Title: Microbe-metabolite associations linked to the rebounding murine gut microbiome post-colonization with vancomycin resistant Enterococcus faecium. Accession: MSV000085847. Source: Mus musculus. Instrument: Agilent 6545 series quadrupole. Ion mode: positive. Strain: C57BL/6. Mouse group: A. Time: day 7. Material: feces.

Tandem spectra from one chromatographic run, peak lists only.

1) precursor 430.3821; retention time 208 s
57.0695/2%;
71.0845/2%;
81.0692/1%;
109.1003/1%;
120.0807/1%;
136.0891/1%;
137.0972/1%;
163.1109/1%;
164.0830/17%;
164.1127/2%;
165.0904/40%;
166.0946/6%;
177.0908/1%;
191.1057/1%;
205.1213/7%;
206.1261/1%;
219.1351/1%;
276.2039/1%;
387.3252/1%;
402.3421/1%;
412.3631/1%;
430.3801/100%

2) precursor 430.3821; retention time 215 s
57.0699/2%;
71.0849/2%;
81.0703/1%;
85.1009/2%;
109.1001/1%;
121.0650/1%;
136.0868/1%;
149.0950/1%;
163.1116/1%;
164.0829/17%;
165.0907/43%;
165.1371/1%;
166.0951/6%;
176.1161/1%;
177.0906/1%;
191.1063/1%;
205.1218/8%;
206.1268/1%;
219.1372/1%;
230.1201/2%;
316.1588/1%;
430.3800/100%

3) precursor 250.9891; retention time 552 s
137.0457/9%;
196.9658/3%;
223.9764/100%;
250.9870/64%

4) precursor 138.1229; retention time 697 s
44.0481/6%;
46.0560/100%;
46.0631/90%;
64.0176/2%;
74.0870/5%;
91.1130/74%

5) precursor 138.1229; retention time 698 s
41.0369/1%;
42.0323/7%;
44.0483/80%;
45.0479/1%;
46.0561/92%;
46.0634/100%;
47.0397/3%;
51.0238/1%;
58.0272/4%;
59.0664/2%;
65.0383/2%;
76.0258/1%;
80.0483/2%;
122.0558/1%

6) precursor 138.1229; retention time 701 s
44.0484/10%;
46.0562/92%;
46.0634/100%;
58.0285/1%;
74.0865/4%;
91.1129/77%

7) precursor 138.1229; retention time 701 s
42.0329/8%;
44.0483/92%;
46.0561/89%;
46.0633/100%;
57.0513/1%;
58.0274/2%;
59.0663/2%;
65.0373/1%

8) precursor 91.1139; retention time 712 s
44.0482/13%;
46.0561/82%;
46.0637/100%;
65.0387/2%;
91.1135/27%

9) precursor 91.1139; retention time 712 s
41.0377/2%;
42.0329/3%;
44.0485/61%;
46.0561/83%;
46.0636/100%;
47.0680/2%;
62.9288/2%;
65.0393/8%;
71.0680/1%;
73.0823/2%

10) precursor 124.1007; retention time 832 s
42.0325/20%;
44.0478/5%;
45.0370/52%;
46.0001/2%;
46.0637/1%;
47.0394/7%;
47.0527/6%;
57.0518/12%;
59.0672/96%;
60.0564/62%;
61.0642/100%;
62.0588/5%;
77.0912/7%

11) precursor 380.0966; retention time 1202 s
45.0340/28%;
58.0625/25%;
71.0325/27%;
73.0294/21%;
77.0372/18%;
84.0847/6%;
113.0595/100%;
116.0666/18%;
201.1002/11%
